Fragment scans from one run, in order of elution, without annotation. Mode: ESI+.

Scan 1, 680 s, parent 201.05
{"peaks": [[55.0555, 29], [56.9661, 25], [57.0714, 50], [67.0556, 29], [69.0713, 29], [74.0614, 28], [81.0713, 31], [84.9612, 31], [88.0773, 100], [96.9393, 33], [98.9857, 29], [101.9518, 23], [102.0933, 53], [108.0461, 65], [109.1027, 13], [114.9497, 35], [116.1084, 12], [137.9659, 61], [159.9475, 51], [161.0132, 11], [175.0343, 40], [182.9635, 28]]}

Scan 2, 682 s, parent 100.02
{"peaks": [[53.0400, 7], [55.0558, 100], [56.9663, 20], [58.0304, 7], [58.0667, 15], [59.0508, 8], [69.0350, 19], [71.0508, 10], [80.9046, 8], [81.0717, 20], [83.0510, 34], [83.0872, 100]]}

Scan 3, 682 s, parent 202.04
{"peaks": [[55.0556, 20], [56.9663, 31], [67.0559, 29], [68.9988, 24], [69.0717, 21], [79.0558, 20], [81.0714, 19], [84.9615, 94], [88.0774, 26], [89.9713, 22], [95.0872, 20], [101.9519, 28], [108.0463, 90], [113.8741, 18], [114.9500, 27], [114.9578, 21], [115.0408, 34], [131.0616, 19], [133.0515, 46], [137.9660, 40], [157.0520, 47], [175.0348, 100]]}

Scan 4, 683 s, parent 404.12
{"peaks": [[97.0303, 28], [113.8747, 7], [149.0467, 100], [150.0475, 31], [151.0260, 64], [151.0438, 25], [152.0269, 10], [153.0228, 8], [167.0584, 10], [169.0375, 13], [354.2143, 7], [360.2433, 10], [361.2444, 30]]}

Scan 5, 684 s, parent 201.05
{"peaks": [[57.0714, 38], [72.8824, 22], [74.0615, 30], [81.0715, 34], [88.0773, 85], [96.9391, 34], [98.9860, 28], [108.0462, 100], [113.8749, 31], [136.8568, 22], [137.9658, 33], [156.0498, 22], [171.8622, 24], [175.0344, 40], [184.1152, 22]]}

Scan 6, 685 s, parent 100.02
{"peaks": [[55.0194, 5], [55.0559, 92], [56.0832, 5], [56.9662, 32], [58.0304, 6], [58.0668, 19], [59.0507, 8], [69.0350, 13], [71.0508, 7], [81.0715, 29], [83.0508, 26], [83.0874, 100], [89.9745, 11]]}

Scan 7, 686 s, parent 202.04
{"peaks": [[55.0557, 25], [56.9664, 17], [67.0558, 25], [68.9986, 18], [75.0274, 17], [80.0512, 19], [81.0716, 22], [83.0507, 18], [84.9612, 100], [96.9400, 17], [98.9864, 26], [101.9515, 19], [108.0462, 86], [114.9502, 52], [115.0406, 19], [125.0979, 16], [129.0201, 20], [137.9661, 32], [157.0517, 50], [159.9476, 20], [175.0348, 97], [182.9642, 23]]}

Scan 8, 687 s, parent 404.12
{"peaks": [[70.0824, 5], [72.8818, 5], [97.0304, 30], [113.8778, 5], [131.1397, 4], [149.0469, 100], [150.0465, 38], [150.8675, 4], [151.0263, 34], [151.0438, 9], [152.0258, 8], [153.0229, 6], [240.7916, 5], [342.1211, 5], [360.2423, 24], [361.2440, 38], [362.2397, 8], [372.1014, 9]]}

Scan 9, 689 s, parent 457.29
{"peaks": [[61.0742, 4], [70.0664, 4], [72.0248, 3], [130.0669, 6], [146.9740, 4], [159.0933, 8], [168.0825, 6], [168.9212, 4], [183.0940, 24], [185.1096, 29], [197.1100, 7], [198.1181, 8], [309.1390, 8], [324.7566, 5], [363.7703, 6], [385.2061, 100], [386.2078, 7]]}

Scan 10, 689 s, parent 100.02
{"peaks": [[55.0558, 100], [56.9662, 33], [58.0666, 28], [59.0507, 10], [61.0425, 6], [69.0349, 13], [71.0507, 10], [72.8802, 7], [81.0716, 32], [83.0507, 15], [83.0871, 98], [89.9763, 7]]}

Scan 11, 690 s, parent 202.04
{"peaks": [[55.0557, 20], [56.9662, 36], [57.0714, 19], [67.0558, 29], [69.0715, 19], [84.9615, 82], [85.0146, 17], [96.9395, 33], [108.0460, 85], [114.9504, 26], [115.0406, 19], [120.8945, 17], [127.0175, 19], [133.0507, 23], [137.9657, 33], [157.0518, 38], [159.9473, 25], [161.0134, 20], [168.1417, 17], [175.0349, 100], [181.8240, 18], [185.1601, 17]]}

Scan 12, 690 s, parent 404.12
{"peaks": [[97.0302, 22], [98.9087, 4], [113.8727, 5], [117.1596, 4], [149.0467, 100], [150.0462, 35], [151.0264, 27], [151.0434, 16], [152.0274, 5], [167.0568, 8], [185.8713, 5], [205.8757, 4], [237.2252, 5], [360.2410, 40], [361.2429, 35], [362.2423, 19], [372.1002, 6]]}

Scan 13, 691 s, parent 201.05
{"peaks": [[55.0557, 17], [56.0539, 12], [56.9663, 17], [57.0714, 53], [67.0557, 28], [69.0715, 20], [80.0510, 23], [81.0713, 23], [84.9612, 27], [88.0774, 69], [96.9393, 46], [98.9858, 53], [101.9518, 13], [102.0930, 28], [108.0462, 100], [113.8736, 14], [114.9500, 25], [137.9663, 27], [159.9480, 20], [175.0354, 26]]}

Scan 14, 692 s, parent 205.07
{"peaks": [[56.9663, 3], [57.0714, 23], [72.8797, 4], [89.9749, 3], [113.8721, 4], [121.0303, 14], [122.0061, 4], [140.0886, 3], [149.0251, 100], [150.0293, 4], [180.9629, 4], [198.7924, 4]]}

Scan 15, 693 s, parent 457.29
{"peaks": [[53.9783, 4], [110.8811, 5], [130.0670, 10], [151.9525, 5], [159.0939, 31], [168.0829, 22], [169.0779, 6], [169.0922, 6], [183.0946, 23], [185.1100, 27], [193.2372, 6], [197.1100, 9], [198.1175, 11], [257.9718, 6], [283.1283, 7], [295.1233, 8], [298.1394, 8], [309.1413, 8], [326.1693, 9], [365.1655, 7], [385.2061, 100], [386.2075, 21]]}

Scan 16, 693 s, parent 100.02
{"peaks": [[55.0558, 100], [56.9662, 40], [58.0666, 21], [59.0507, 16], [62.0443, 8], [69.0349, 18], [71.0506, 13], [72.8802, 11], [79.0558, 8], [81.0715, 22], [83.0508, 37], [83.0872, 99]]}

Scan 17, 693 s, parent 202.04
{"peaks": [[55.0557, 15], [56.9662, 22], [67.0556, 18], [69.0714, 14], [75.0278, 12], [80.0511, 16], [81.0716, 19], [84.9613, 72], [87.0090, 11], [95.0867, 12], [101.9518, 16], [107.0870, 19], [108.0461, 100], [114.9500, 18], [114.9576, 19], [115.0408, 26], [133.0511, 21], [157.0516, 53], [159.9474, 15], [170.9139, 13], [175.0345, 79], [184.2079, 11]]}

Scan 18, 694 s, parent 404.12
{"peaks": [[64.0527, 4], [89.9751, 6], [91.0641, 5], [97.0303, 28], [98.0826, 5], [107.1079, 5], [149.0466, 100], [150.0474, 26], [151.0254, 43], [151.0440, 14], [152.0274, 7], [167.0572, 9], [168.0589, 6], [234.2383, 6], [329.0849, 8], [360.2421, 50], [361.2416, 59], [362.2403, 12], [372.1003, 11], [374.1353, 7]]}

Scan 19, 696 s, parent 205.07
{"peaks": [[56.9663, 5], [57.0712, 30], [62.0332, 6], [65.0402, 8], [85.0299, 6], [89.9743, 9], [121.0300, 13], [149.0252, 100]]}

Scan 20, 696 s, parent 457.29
{"peaks": [[50.9893, 4], [70.0666, 4], [80.8783, 4], [84.0459, 4], [113.8774, 5], [130.0664, 6], [159.0936, 19], [168.0832, 9], [183.0941, 23], [184.1009, 6], [185.1089, 39], [197.1104, 8], [198.1166, 9], [220.0318, 4], [269.1048, 5], [283.1247, 5], [309.1411, 7], [326.1713, 6], [385.2051, 100], [386.2106, 9], [435.8349, 5], [455.4857, 7]]}

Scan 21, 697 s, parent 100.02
{"peaks": [[55.0558, 100], [56.9661, 23], [58.0667, 20], [69.0350, 9], [71.0506, 10], [75.0720, 9], [81.0713, 20], [83.0508, 16], [83.0873, 98]]}

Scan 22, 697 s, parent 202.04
{"peaks": [[55.0556, 26], [56.9664, 32], [63.8914, 13], [67.0557, 19], [68.9984, 14], [72.8794, 19], [81.0716, 20], [84.9613, 76], [95.0869, 15], [96.9399, 15], [98.9856, 18], [108.0463, 100], [115.0411, 15], [124.0738, 15], [137.9668, 18], [157.0511, 25], [161.0139, 32], [175.0352, 69]]}

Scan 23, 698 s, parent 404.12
{"peaks": [[72.8795, 6], [97.0301, 13], [113.8745, 6], [149.0466, 100], [150.0477, 26], [151.0260, 45], [151.0439, 21], [152.0255, 7], [152.1644, 5], [167.0578, 11], [256.0913, 6], [348.2699, 6], [360.2417, 24], [361.2443, 34], [362.2417, 8], [372.0993, 13]]}

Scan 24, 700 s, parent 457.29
{"peaks": [[130.0669, 7], [159.0938, 20], [168.0832, 7], [183.0941, 17], [184.1018, 8], [185.1096, 31], [197.1102, 14], [198.1184, 17], [199.1240, 5], [237.1420, 4], [239.1568, 4], [271.1274, 4], [297.1423, 5], [309.1421, 4], [311.1589, 5], [326.1692, 6], [381.0730, 4], [385.2054, 100], [386.2110, 16], [454.7404, 4], [455.4826, 6]]}

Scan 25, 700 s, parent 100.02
{"peaks": [[53.0398, 7], [55.0558, 99], [56.9661, 27], [57.0348, 5], [58.0665, 29], [59.0505, 7], [69.0351, 13], [71.0507, 8], [81.0713, 29], [83.0507, 15], [83.0872, 100], [89.9754, 10]]}

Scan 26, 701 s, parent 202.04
{"peaks": [[56.9661, 18], [67.0560, 38], [69.0715, 19], [81.0715, 21], [84.9615, 44], [85.9605, 18], [95.0870, 25], [99.8774, 22], [101.9517, 23], [107.0868, 24], [108.0463, 100], [113.8765, 33], [115.0402, 22], [115.9503, 24], [123.9246, 20], [126.0683, 20], [129.0198, 27], [133.0516, 24], [137.9660, 21], [153.0725, 18], [169.0087, 20], [175.0341, 62]]}

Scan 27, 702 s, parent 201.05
{"peaks": [[55.0557, 16], [56.9663, 14], [57.0712, 24], [67.0557, 20], [69.0714, 18], [72.8778, 17], [74.0615, 15], [81.0715, 15], [83.0508, 12], [84.9614, 23], [88.0773, 88], [95.0874, 16], [96.9391, 24], [98.9859, 26], [102.0933, 17], [108.0461, 100], [113.8721, 24], [114.9495, 23], [137.9657, 36], [159.9479, 24], [175.0341, 36]]}

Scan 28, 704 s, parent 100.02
{"peaks": [[50.9915, 4], [53.0402, 7], [53.9169, 4], [55.0559, 100], [56.9663, 26], [58.0666, 25], [59.0506, 9], [59.0620, 4], [59.0699, 4], [69.0350, 31], [71.0507, 9], [78.0712, 5], [79.0304, 4], [81.0714, 21], [82.0750, 6], [83.0509, 27], [83.0873, 88], [90.0703, 5], [98.0357, 5]]}

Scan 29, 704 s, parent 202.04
{"peaks": [[55.0558, 29], [56.9663, 20], [67.0558, 19], [72.8802, 15], [79.0557, 19], [81.0715, 20], [84.9615, 23], [89.0802, 13], [95.0871, 19], [97.1028, 14], [98.9861, 24], [104.0332, 13], [108.0463, 100], [113.8769, 19], [115.0407, 14], [133.0512, 19], [137.9663, 27], [157.0516, 20], [161.0150, 19], [175.0352, 93]]}

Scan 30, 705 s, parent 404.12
{"peaks": [[58.9390, 3], [58.9688, 4], [72.8806, 4], [74.0979, 4], [89.9753, 6], [97.0303, 11], [149.0467, 100], [150.0360, 4], [150.0459, 33], [151.0260, 51], [151.0437, 16], [152.0261, 7], [167.0581, 9], [185.2306, 5], [325.1370, 5], [360.2408, 23], [361.2419, 24], [362.2428, 7], [372.1001, 9]]}

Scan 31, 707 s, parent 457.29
{"peaks": [[72.8819, 5], [130.0670, 6], [144.0830, 5], [159.0940, 25], [168.0838, 8], [183.0941, 24], [184.1021, 8], [185.1094, 39], [188.0357, 4], [197.1104, 9], [198.1175, 19], [283.1250, 4], [295.1257, 7], [309.1410, 7], [324.1542, 6], [326.1695, 7], [385.2054, 100], [386.2092, 8]]}

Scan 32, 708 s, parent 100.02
{"peaks": [[55.0558, 99], [56.9663, 25], [58.0667, 11], [59.0507, 12], [59.0618, 5], [69.0352, 14], [71.0510, 7], [72.8800, 6], [79.0559, 9], [81.0714, 23], [82.0749, 6], [83.0507, 8], [83.0873, 100]]}

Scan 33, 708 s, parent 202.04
{"peaks": [[55.0557, 26], [56.9661, 11], [67.0558, 17], [68.9986, 13], [79.0559, 12], [80.0507, 16], [81.0715, 16], [84.9612, 50], [97.1028, 15], [98.9857, 15], [99.9824, 11], [108.0463, 100], [111.0090, 11], [113.8759, 18], [114.9496, 13], [115.0405, 17], [129.0207, 14], [133.0512, 19], [137.9657, 19], [157.0518, 26], [175.0346, 67], [181.9718, 12]]}

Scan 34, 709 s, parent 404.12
{"peaks": [[69.9683, 4], [70.0665, 4], [89.9783, 4], [97.0301, 18], [149.0468, 100], [150.0472, 30], [151.0259, 56], [151.0442, 20], [152.0261, 10], [153.0234, 10], [167.0571, 16], [360.2430, 24], [361.2453, 30], [362.2407, 7], [372.1017, 9]]}

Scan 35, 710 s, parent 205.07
{"peaks": [[56.9663, 5], [57.0712, 28], [85.0306, 6], [89.9761, 6], [97.9807, 5], [121.0308, 11], [149.0253, 100]]}

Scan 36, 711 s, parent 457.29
{"peaks": [[72.8818, 5], [114.8643, 5], [159.0944, 26], [168.0825, 7], [183.0939, 9], [185.1095, 27], [196.1141, 6], [197.1103, 11], [198.1174, 11], [261.2231, 6], [277.2451, 5], [309.1435, 5], [326.1672, 7], [385.2049, 100], [386.2088, 8], [425.9894, 5]]}

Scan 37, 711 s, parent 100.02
{"peaks": [[55.0558, 100], [56.9663, 15], [58.0665, 17], [59.0506, 13], [59.0618, 6], [69.0351, 28], [79.0560, 9], [81.0713, 14], [83.0507, 13], [83.0873, 94]]}

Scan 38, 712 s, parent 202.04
{"peaks": [[55.0557, 44], [56.9663, 14], [67.0557, 17], [69.0715, 17], [80.0512, 13], [81.0714, 15], [84.9613, 27], [91.0556, 12], [95.0876, 12], [96.9393, 15], [97.1029, 26], [101.9514, 13], [107.0872, 21], [108.0460, 100], [109.1025, 12], [125.0981, 50], [129.0202, 12], [133.0514, 16], [137.9658, 12], [157.0519, 18], [161.0146, 19], [175.0346, 77]]}

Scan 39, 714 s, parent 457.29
{"peaks": [[130.0671, 5], [156.0830, 3], [159.0934, 21], [168.0833, 13], [170.0980, 3], [181.0918, 4], [183.0935, 20], [184.1017, 12], [185.1095, 29], [196.1147, 4], [197.1087, 17], [198.1164, 19], [295.1283, 4], [309.1410, 5], [323.1563, 3], [326.1718, 3], [385.2054, 100], [386.2101, 17], [455.4793, 3], [455.5333, 3]]}

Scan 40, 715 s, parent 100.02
{"peaks": [[53.0401, 7], [55.0558, 94], [56.9663, 15], [58.0666, 15], [59.0507, 9], [69.0350, 10], [72.8836, 6], [81.0718, 13], [83.0508, 13], [83.0871, 100], [89.9760, 8]]}

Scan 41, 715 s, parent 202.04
{"peaks": [[55.0557, 21], [62.9200, 10], [67.0557, 14], [69.0715, 20], [72.8802, 12], [80.0507, 11], [81.0717, 25], [83.0507, 15], [84.9613, 26], [89.9765, 12], [93.0715, 16], [97.1030, 42], [98.9860, 22], [101.9521, 19], [108.0462, 100], [114.9501, 15], [125.0982, 45], [137.9662, 21], [157.0516, 17], [159.9475, 18], [161.0147, 18], [175.0355, 62]]}

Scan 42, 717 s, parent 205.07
{"peaks": [[56.9662, 3], [57.0714, 17], [60.0459, 4], [85.0302, 3], [89.9780, 4], [97.8956, 3], [113.8784, 4], [121.0304, 15], [149.0253, 100], [150.0290, 3]]}

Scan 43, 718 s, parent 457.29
{"peaks": [[89.9726, 4], [89.9781, 5], [126.9999, 4], [130.0670, 20], [137.0883, 4], [159.0937, 19], [168.0831, 23], [181.0910, 10], [183.0939, 18], [184.1015, 10], [185.1105, 33], [197.1102, 18], [198.1168, 10], [295.1250, 10], [312.1535, 6], [385.2056, 100], [386.2069, 7], [455.4901, 5]]}

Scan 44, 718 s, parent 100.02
{"peaks": [[55.0557, 100], [58.0667, 12], [59.0506, 10], [81.0715, 27], [83.0873, 91]]}

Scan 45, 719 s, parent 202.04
{"peaks": [[55.0558, 17], [56.9662, 13], [67.0558, 20], [68.9986, 9], [69.0715, 9], [72.8801, 8], [80.0510, 10], [83.0873, 11], [84.9613, 44], [89.9760, 11], [97.1031, 12], [101.9515, 12], [107.0872, 16], [108.0461, 100], [114.9505, 14], [115.0407, 15], [119.0879, 9], [125.0982, 14], [133.0516, 9], [137.9660, 13], [157.0520, 13], [175.0350, 48]]}

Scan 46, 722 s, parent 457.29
{"peaks": [[57.9950, 4], [69.0361, 5], [130.0671, 14], [159.0937, 27], [168.0824, 12], [183.0944, 27], [185.1094, 31], [197.1091, 23], [198.1178, 26], [203.8602, 6], [311.2331, 8], [311.7788, 6], [385.2054, 100], [386.2105, 8]]}

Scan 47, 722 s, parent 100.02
{"peaks": [[55.0558, 100], [56.9663, 15], [58.0667, 14], [59.0617, 6], [69.0351, 15], [71.0511, 6], [77.8961, 5], [81.0715, 27], [83.0507, 11], [83.0873, 91], [89.9773, 8]]}

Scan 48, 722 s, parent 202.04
{"peaks": [[51.9527, 16], [55.0192, 17], [55.0558, 28], [67.0555, 27], [72.8756, 20], [81.0718, 24], [84.9612, 33], [97.1025, 21], [108.0461, 100], [113.8663, 27], [157.0516, 22], [175.0349, 50], [176.9824, 26], [184.1789, 23]]}

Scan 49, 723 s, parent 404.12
{"peaks": [[71.0715, 4], [97.0304, 9], [141.0457, 4], [149.0468, 100], [150.0472, 25], [151.0263, 35], [151.0431, 15], [152.0266, 4], [169.0369, 16], [200.0375, 5], [205.8547, 4], [209.9196, 4], [304.0766, 5], [332.3039, 4], [353.2897, 4], [360.2419, 16], [361.2419, 23], [372.1012, 8]]}

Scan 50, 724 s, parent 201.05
{"peaks": [[55.0559, 9], [57.0713, 14], [67.0557, 12], [69.0714, 18], [81.0717, 16], [85.0665, 10], [88.0774, 50], [93.0714, 13], [95.0874, 16], [102.0933, 19], [108.0461, 100], [114.9502, 11], [137.0803, 10], [137.9663, 15]]}

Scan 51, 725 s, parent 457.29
{"peaks": [[50.9850, 4], [54.0269, 6], [72.8803, 5], [72.9938, 5], [130.0119, 5], [130.0666, 6], [159.0937, 21], [168.0829, 11], [183.0939, 24], [184.1011, 11], [185.1101, 35], [197.1101, 12], [198.1170, 12], [257.1095, 5], [274.2057, 6], [295.1266, 5], [311.3679, 5], [385.2053, 100], [386.2084, 12], [391.0351, 6]]}

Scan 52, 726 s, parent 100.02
{"peaks": [[55.0556, 75], [56.9663, 15], [58.0666, 17], [69.0350, 18], [72.8815, 12], [83.0871, 100], [89.9775, 13]]}

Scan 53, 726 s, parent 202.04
{"peaks": [[55.0556, 21], [56.9662, 10], [57.0713, 6], [67.0556, 17], [68.9985, 15], [79.0558, 9], [80.0511, 16], [81.0714, 20], [84.9612, 19], [95.0872, 7], [97.1028, 16], [98.9858, 9], [108.0462, 100], [109.0497, 7], [111.0460, 6], [114.9495, 9], [115.0407, 16], [125.0976, 9], [133.0514, 19], [137.9655, 18], [157.0517, 22], [175.0344, 72]]}

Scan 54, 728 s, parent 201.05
{"peaks": [[55.0558, 11], [57.0714, 15], [61.0194, 7], [69.0714, 13], [72.8810, 9], [80.0511, 12], [81.0715, 11], [85.0664, 8], [85.9068, 8], [88.0774, 49], [95.0875, 20], [96.9394, 14], [98.9864, 13], [102.0932, 20], [108.0460, 100], [114.9503, 12], [128.0103, 9], [137.9660, 37], [175.0351, 18]]}

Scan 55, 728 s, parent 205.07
{"peaks": [[57.0713, 25], [60.0458, 3], [89.9759, 4], [121.0303, 15], [149.0254, 100], [150.0291, 12]]}

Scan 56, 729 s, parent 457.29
{"peaks": [[70.9741, 5], [130.0669, 7], [144.0828, 6], [156.1002, 5], [159.0943, 8], [168.0827, 12], [172.1000, 5], [183.0717, 5], [183.0940, 26], [184.1017, 7], [185.1093, 42], [197.1102, 19], [198.1179, 8], [242.0983, 5], [295.1273, 8], [297.1393, 7], [309.1419, 11], [357.0989, 6], [385.2049, 100], [399.2188, 5], [455.5006, 9]]}

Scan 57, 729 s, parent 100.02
{"peaks": [[53.0401, 6], [55.0558, 100], [56.9663, 11], [58.0666, 25], [59.0507, 8], [59.0617, 6], [69.0350, 12], [81.0717, 13], [83.0507, 12], [83.0872, 57], [84.0548, 6], [89.9773, 6]]}

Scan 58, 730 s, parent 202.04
{"peaks": [[55.0558, 17], [56.9661, 11], [67.0556, 8], [68.9987, 8], [69.0715, 7], [72.8805, 6], [80.0511, 21], [81.0713, 14], [83.0870, 7], [84.9613, 21], [91.0559, 7], [95.0868, 8], [97.1028, 9], [101.9514, 8], [107.0870, 8], [108.0461, 100], [114.9496, 24], [115.0403, 10], [133.0513, 9], [137.9657, 9], [157.0515, 11], [175.0343, 54]]}

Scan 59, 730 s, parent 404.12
{"peaks": [[51.0481, 4], [67.9909, 5], [74.0981, 9], [97.0299, 26], [102.0187, 6], [125.8472, 6], [149.0468, 100], [150.0473, 36], [151.0260, 50], [151.0437, 14], [152.0253, 10], [167.0584, 10], [183.0563, 6], [208.2108, 7], [329.0809, 9], [358.3914, 7], [360.2417, 31], [361.2441, 44], [372.1017, 27]]}

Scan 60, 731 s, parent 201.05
{"peaks": [[55.0559, 7], [57.0713, 17], [67.0557, 21], [69.0714, 15], [73.9384, 8], [80.0511, 14], [81.0716, 15], [88.0774, 22], [91.0562, 10], [95.0874, 20], [96.9396, 15], [98.9864, 14], [102.0928, 12], [108.0461, 100], [111.0377, 7], [113.0028, 9], [114.9500, 10], [159.9491, 12], [175.0342, 19]]}

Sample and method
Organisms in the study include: Bacteria, Fungi
Mass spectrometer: Q Exactive Plus
Study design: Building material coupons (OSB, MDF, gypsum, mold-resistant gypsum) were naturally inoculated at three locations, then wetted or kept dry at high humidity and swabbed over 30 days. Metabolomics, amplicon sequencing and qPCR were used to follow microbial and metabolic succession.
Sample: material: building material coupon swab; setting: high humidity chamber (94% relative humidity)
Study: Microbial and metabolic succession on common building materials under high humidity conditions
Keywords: metabolomics, built environment
